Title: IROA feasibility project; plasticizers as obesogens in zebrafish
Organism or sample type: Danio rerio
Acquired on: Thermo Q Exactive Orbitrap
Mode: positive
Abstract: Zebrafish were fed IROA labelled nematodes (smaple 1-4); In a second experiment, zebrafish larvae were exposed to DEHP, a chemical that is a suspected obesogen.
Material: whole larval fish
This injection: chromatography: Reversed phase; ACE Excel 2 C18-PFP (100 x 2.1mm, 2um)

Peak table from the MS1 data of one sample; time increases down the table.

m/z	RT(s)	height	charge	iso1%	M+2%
837.256	709	5.6e4	1	46	-
299.185	709	4.5e4	-	-	-
102.063	710	5.4e4	-	-	-
172.169	711	7.1e4	-	-	-
73.532	711	4.8e4	-	-	-
114.017	711	4.4e4	-	-	-
89.507	711	1.1e5	-	-	-
209.154	712	1.2e5	1	16	-
261.087	712	6.5e4	1	18	-
317.150	712	1.6e5	1	21	-
102.007	713	6.7e4	-	-	-
188.061	713	7.0e4	-	-	-
176.554	713	4.2e4	-	-	-
309.169	714	3.8e4	-	-	-
482.370	715	2.0e5	-	-	-
186.185	715	6.1e4	-	-	-
487.322	715	4.8e4	-	-	-
171.138	716	1.2e5	-	-	-
465.340	716	5.6e4	-	-	-
89.507	716	8.8e4	-	-	-
483.371	716	6.3e4	-	-	-
194.118	717	5.4e4	-	-	-
177.127	717	3.7e4	-	-	-
134.044	717	4.5e4	-	-	-
157.122	718	1.3e5	1	10	-
139.111	718	9.5e4	1	11	-
83.517	718	4.2e4	-	-	-
169.159	719	7.9e4	1	10	-
73.532	719	4.8e4	-	-	-
90.548	719	3.8e4	-	-	-
82.022	719	9.8e4	-	-	-
89.507	720	9.5e4	-	-	-
229.179	720	5.3e4	-	-	-
90.507	721	4.8e4	-	-	-
293.173	721	4.7e4	1	20	-
259.189	721	7.2e4	1	16	-
235.130	721	4.0e4	-	-	-
255.158	721	6.4e4	1	14	-
79.018	721	2.1e5	-	-	-
389.313	722	3.6e4	-	-	-
89.507	723	9.2e4	-	-	-
367.332	723	7.1e4	1	29	-
172.169	723	1.3e5	1	10	-
79.018	725	2.1e5	-	-	-
185.153	725	6.3e4	-	-	-
209.190	726	9.2e4	1	17	-
183.137	726	6.0e4	-	-	-
156.042	726	1.5e5	-	-	-
526.293	726	4.2e4	1	32	-
181.086	727	7.2e4	-	-	-
219.138	727	7.1e4	1	20	-
179.106	727	3.7e4	-	-	-
203.107	727	2.2e5	1	14	-
89.507	727	9.6e4	-	-	-
161.096	727	7.8e4	-	-	-
165.054	727	3.6e4	-	-	-
262.143	727	2.9e5	1	16	-
219.606	727	9.5e4	2	31	-
199.093	727	8.4e4	2	27	-
328.210	727	7.8e4	1	28	-
90.507	728	5.2e4	-	-	-
70.012	729	3.0e5	-	-	-
102.062	730	5.2e4	-	-	-
79.018	730	1.9e5	-	-	-
293.174	730	4.6e4	-	-	-
333.166	730	1.7e5	1	17	-
216.096	730	8.2e4	2	23	-
209.154	731	2.3e5	1	15	-
317.279	732	5.4e4	-	-	-
89.507	732	8.1e4	-	-	-
153.127	732	5.2e4	-	-	-
79.018	733	1.9e5	-	-	-
135.080	733	1.1e5	-	-	-
309.169	733	8.9e4	1	24	-
79.018	734	2.1e5	-	-	-
227.200	734	9.0e4	1	13	-
263.221	734	4.4e4	-	-	-
280.248	734	3.7e4	-	-	-
88.023	734	1.3e5	-	-	-
502.290	734	1.1e5	1	36	-
285.205	734	6.5e4	1	17	-
241.178	736	3.6e4	-	-	-
102.008	737	4.9e4	-	-	-
295.190	738	7.6e4	1	15	-
79.018	738	1.8e5	-	-	-
540.411	738	1.7e5	-	-	-
318.300	738	1.2e5	1	17	-
89.507	738	8.4e4	-	-	-
541.413	739	5.4e4	1	20	-
523.385	739	4.5e4	1	33	-
478.292	739	3.7e4	1	28	-
79.018	740	1.9e5	-	-	-
345.227	740	4.4e4	1	30	-
413.289	740	1.3e5	1	22	-
373.293	740	6.9e4	1	22	-
391.306	740	6.7e4	1	23	-
171.138	741	2.1e5	1	11	-
277.178	741	5.5e4	1	28	-
255.195	741	8.0e4	1	14	-
183.174	741	5.6e4	1	14	-
79.018	742	1.8e5	-	-	-
239.162	742	4.4e4	-	-	-
73.532	742	3.8e4	-	-	-
153.091	742	4.0e4	-	-	-
327.006	742	2.7e5	1	9	96
111.117	742	1.2e5	1	10	-
348.988	742	6.2e4	-	-	-
331.002	742	8.5e4	1	11	10
290.268	742	7.9e4	1	20	-
89.507	742	7.5e4	-	-	-
350.987	742	5.7e4	-	-	-
186.221	743	1.7e5	1	13	-
245.077	745	2.8e5	1	14	-
79.018	745	1.9e5	-	-	-
149.023	745	1.7e5	1	9	-
163.133	745	1.6e5	1	11	-
359.238	745	1.5e5	1	20	-
103.075	745	5.4e4	-	-	-
79.018	746	1.7e5	-	-	-
191.143	747	1.9e5	1	15	-
79.018	747	1.8e5	-	-	-
213.148	748	1.2e5	1	14	-
89.507	748	8.0e4	-	-	-
195.137	748	7.6e4	1	13	-
376.201	750	1.9e5	1	22	-
89.507	750	7.4e4	-	-	-
273.206	750	5.4e4	1	17	-
102.061	750	4.6e4	-	-	-
311.185	750	1.2e5	1	25	-
288.253	751	3.9e4	1	21	-
211.169	751	4.3e4	-	-	-
408.305	752	1.1e5	-	-	-
423.296	752	5.3e4	1	23	-
228.120	752	2.4e5	2	26	-
414.214	752	1.4e5	1	26	9
434.310	752	9.4e4	1	23	-
773.497	752	8.8e4	1	55	13
768.539	752	8.7e4	1	43	21
751.511	752	4.4e4	1	38	-
108.536	752	4.2e4	-	-	-
419.302	753	9.4e4	1	25	-
405.285	753	5.9e4	1	29	-
526.293	753	3.7e4	1	31	-
476.323	753	3.6e4	1	36	-
89.507	754	7.5e4	-	-	-
243.195	754	5.4e4	-	-	-
200.201	755	1.9e5	1	13	-
217.180	755	9.7e4	1	11	8
169.093	755	3.8e4	-	-	-
193.122	755	1.4e5	1	13	-
542.323	755	4.8e4	1	38	-
323.256	755	4.0e4	-	-	-
502.290	755	1.3e5	1	32	-
244.262	756	1.3e5	1	17	-
181.122	756	1.0e5	1	13	-
241.142	756	7.6e4	1	17	-
478.292	756	3.9e4	1	31	-
79.018	757	1.5e5	-	-	-
235.132	757	4.5e4	1	18	-
310.257	757	4.3e4	-	-	-
90.507	757	4.8e4	-	-	-
102.061	757	3.9e4	-	-	-
257.210	758	7.7e4	1	17	-
279.192	758	6.3e4	1	20	-
544.340	758	1.1e5	1	29	-
239.201	758	3.8e4	-	-	-
202.085	758	1.2e5	1	14	-
364.223	758	6.2e4	1	35	-
357.120	758	5.9e4	1	19	-
272.257	759	2.4e5	1	17	-
293.152	759	4.5e4	-	-	-
85.101	759	5.9e4	-	-	-
90.507	760	4.5e4	-	-	-
102.007	760	3.8e4	-	-	-
79.018	760	1.6e5	-	-	-
598.449	760	9.7e4	1	31	8
295.190	761	3.0e5	1	20	-
330.227	761	8.0e4	1	18	-
217.104	761	5.9e4	2	19	-
239.127	761	5.3e4	-	-	-
335.184	761	4.6e4	1	24	-
335.218	761	1.3e5	1	24	-
104.107	761	1.2e5	-	-	-
313.236	761	7.4e4	1	21	-
288.289	761	9.1e4	1	19	-
200.201	761	8.5e4	1	14	-
302.135	762	3.0e5	1	15	-
120.081	762	1.6e5	1	9	-
520.338	762	7.4e4	-	-	-
224.091	762	4.6e4	-	-	-
219.194	763	1.1e5	1	15	-
299.257	763	7.8e4	1	20	-
90.507	763	4.0e4	-	-	-
317.268	763	3.7e4	-	-	-
236.222	763	7.0e4	1	12	-
89.507	764	6.7e4	-	-	-
79.018	764	1.5e5	-	-	-
200.237	764	7.5e4	-	-	-
244.226	765	4.4e4	1	19	-
89.507	765	6.5e4	-	-	-
186.185	766	5.2e4	-	-	-
196.591	766	8.3e4	2	24	-
225.148	766	7.8e4	-	-	-
339.154	766	5.4e4	1	17	-
221.117	766	3.7e4	-	-	-
460.269	766	5.6e4	1	37	-
90.507	766	4.5e4	-	-	-
187.585	766	3.8e4	-	-	-
437.193	767	2.5e5	1	25	6
415.212	767	1.3e5	1	24	-
432.237	767	8.0e4	1	28	-
453.164	767	5.4e4	1	27	-
339.250	767	6.2e4	1	24	-
453.169	767	5.4e4	1	27	-
197.153	767	5.4e4	1	17	-
334.294	767	4.2e4	-	-	-
281.247	767	1.4e5	1	20	-
299.256	767	1.2e5	1	20	-
153.127	767	6.0e4	-	-	-
171.138	768	1.3e5	1	11	-
197.537	768	1.0e5	2	26	-
367.172	768	4.1e4	-	-	-
297.081	768	2.1e5	1	26	16
223.063	768	1.7e5	-	-	-
332.119	768	1.2e5	1	28	15
315.092	768	5.9e4	1	31	-
219.174	768	1.1e5	1	17	-
79.018	769	1.4e5	-	-	-
183.174	769	4.7e4	1	18	-
79.018	770	1.4e5	-	-	-
353.144	770	4.4e4	1	31	-
227.200	772	1.8e5	1	14	-
249.182	772	1.3e5	1	12	-
244.226	772	4.3e4	-	-	-
79.018	772	1.3e5	-	-	-
89.507	772	6.9e4	-	-	-
227.128	773	1.2e5	1	14	-
200.201	773	1.1e5	1	14	-
227.164	773	1.1e5	1	14	-
249.109	773	8.1e4	1	18	-
209.154	773	4.1e4	-	-	-
251.164	774	2.4e5	1	16	-
79.018	774	1.4e5	-	-	-
231.158	774	5.4e4	-	-	-
167.107	774	4.0e4	-	-	-
288.289	775	5.6e4	1	20	-
253.140	775	5.1e4	-	-	-
277.237	775	1.2e5	1	18	-
294.262	775	1.2e5	1	18	-
299.219	775	1.2e5	1	18	-
79.018	776	1.3e5	-	-	-
528.410	776	6.6e4	1	33	-
323.219	776	6.6e4	1	20	-
526.293	776	4.6e4	1	27	-
265.179	777	1.0e5	1	16	-
185.153	777	8.3e4	-	-	-
89.507	777	6.2e4	-	-	-
339.250	778	2.6e5	1	19	-
317.268	778	2.2e5	1	19	-
258.279	778	1.5e5	1	17	-
219.138	778	1.3e5	2	30	-
263.237	778	5.7e4	1	22	-
334.294	778	1.4e5	1	19	-
484.382	778	1.1e5	1	26	-
656.491	778	4.4e4	1	45	-
250.238	779	7.5e4	1	16	-
89.507	779	6.2e4	-	-	-
107.070	779	3.8e4	-	-	-
233.210	779	2.6e5	1	14	-
215.163	779	5.7e4	-	-	-
127.111	779	4.5e4	-	-	-
241.107	780	8.0e4	-	-	-
200.201	780	4.5e4	-	-	-
205.158	780	4.0e4	-	-	-
233.190	780	1.0e5	1	20	-
227.200	781	7.4e4	1	14	-
170.055	781	3.8e4	-	-	-
440.358	781	1.8e5	1	22	5
89.507	781	5.5e4	-	-	-
568.337	782	7.0e4	1	32	-
378.213	782	4.9e4	1	22	-
104.107	782	9.6e4	-	-	-
256.263	782	5.5e4	1	16	-
223.169	782	5.1e4	-	-	-
281.173	783	6.5e4	1	16	-
396.332	784	2.2e5	1	22	5
401.288	784	7.4e4	1	24	-
379.303	784	4.7e4	1	26	-
457.203	784	4.0e4	1	21	-
197.190	785	7.2e4	1	14	-
89.507	785	5.9e4	-	-	-
307.188	785	6.4e4	-	-	-
252.196	786	5.2e4	-	-	-
357.261	787	1.2e5	1	20	-
89.507	787	5.7e4	-	-	-
352.304	787	2.7e5	1	18	-
335.279	787	1.4e5	1	19	-
79.018	788	1.2e5	-	-	-
295.190	788	3.0e5	1	20	-
317.172	788	1.4e5	1	19	-
255.231	788	3.7e4	-	-	-
214.253	789	1.1e5	1	19	-
217.122	789	1.1e5	1	14	-
197.153	789	1.7e5	1	14	-
484.382	789	6.0e4	1	28	-
308.279	790	2.4e5	1	18	4
291.252	790	1.9e5	1	18	-
313.234	790	2.0e5	1	18	-
289.177	791	3.9e4	-	-	-
79.018	791	1.0e5	-	-	-
163.075	792	5.3e4	-	-	-
221.117	792	5.2e4	-	-	-
105.033	792	4.6e4	-	-	-
440.358	792	9.4e4	1	23	-
253.179	793	6.7e4	1	18	-
89.507	794	5.0e4	-	-	-
199.169	794	9.9e4	1	14	-
269.209	794	1.7e5	1	14	-
247.226	794	1.2e5	1	15	-
264.253	794	4.5e4	1	20	-
107.049	794	7.8e4	-	-	-
205.122	794	7.8e4	1	13	-
149.059	794	7.7e4	1	10	-
82.022	795	3.9e4	-	-	-
89.506	795	5.1e4	-	-	-
396.332	795	1.2e5	1	23	-
115.075	795	5.6e4	-	-	-
378.263	796	3.9e4	1	24	-
401.287	796	4.0e4	1	27	-
193.122	796	5.0e4	1	16	-
714.538	796	4.0e4	-	-	-
147.065	797	3.7e4	-	-	-
259.189	797	7.6e4	1	17	-
129.055	798	4.4e4	-	-	-
267.172	798	4.1e4	-	-	-
315.194	798	4.6e4	1	22	-
255.231	798	4.6e4	1	16	-
335.278	799	7.5e4	-	-	-
357.261	799	6.6e4	1	20	-
352.304	799	1.5e5	1	19	-
89.507	799	5.2e4	-	-	-
129.070	800	5.0e4	-	-	-
193.122	800	4.7e4	1	12	-
221.117	801	1.0e5	1	15	-
378.212	801	7.0e4	1	19	-
163.075	801	3.8e4	-	-	-
383.166	801	1.9e5	1	21	-
308.279	802	1.4e5	1	18	-
313.234	802	1.3e5	1	22	-
291.252	802	1.2e5	1	16	-
89.507	803	4.7e4	-	-	-
289.154	803	4.2e4	-	-	-
554.286	803	3.8e4	1	41	-
267.172	803	1.9e5	1	14	-
79.018	803	1.1e5	-	-	-
178.568	804	1.1e5	2	21	-
149.059	804	8.4e4	1	10	-
121.028	804	4.2e4	-	-	-
200.201	807	1.2e5	1	13	-
79.018	807	1.0e5	-	-	-
90.507	807	4.6e4	-	-	-
396.332	807	1.1e5	1	23	-
383.166	807	3.9e4	1	22	-
127.111	807	3.8e4	-	-	-
378.213	808	6.4e4	1	28	-
301.215	808	9.6e4	1	24	-
182.190	808	4.7e4	-	-	-
85.101	808	4.1e4	-	-	-
247.226	809	8.2e4	1	20	-
269.209	809	1.7e5	1	16	-
167.143	810	4.6e4	-	-	-
185.153	810	1.1e5	1	11	-
249.184	811	8.4e4	1	17	-
211.169	811	4.1e4	-	-	-
335.279	811	2.9e5	1	20	-
357.261	811	2.2e5	1	19	-
355.223	811	6.6e4	1	17	-
181.065	811	3.6e4	-	-	-
89.507	813	5.3e4	-	-	-
79.018	814	8.3e4	-	-	-
155.070	814	6.5e4	-	-	-
149.059	814	1.4e5	1	10	-
322.293	814	4.1e4	-	-	-
336.309	814	3.8e4	1	21	-
315.122	814	5.6e4	1	18	-
229.143	815	8.2e4	-	-	-
322.271	815	7.7e4	1	23	-
282.279	815	7.1e4	1	20	-
332.148	815	3.7e4	1	28	-
228.269	815	2.0e5	1	18	-
251.124	815	4.1e4	-	-	-
366.320	815	3.7e4	1	20	-
430.887	816	8.8e4	1	13	81
428.890	816	4.9e4	-	-	-
199.169	816	1.7e5	1	13	-
79.018	816	8.8e4	-	-	-
181.159	816	4.9e4	-	-	-
430.292	817	6.8e4	1	19	-
444.307	817	1.4e5	1	27	-
457.302	817	8.1e4	1	27	-
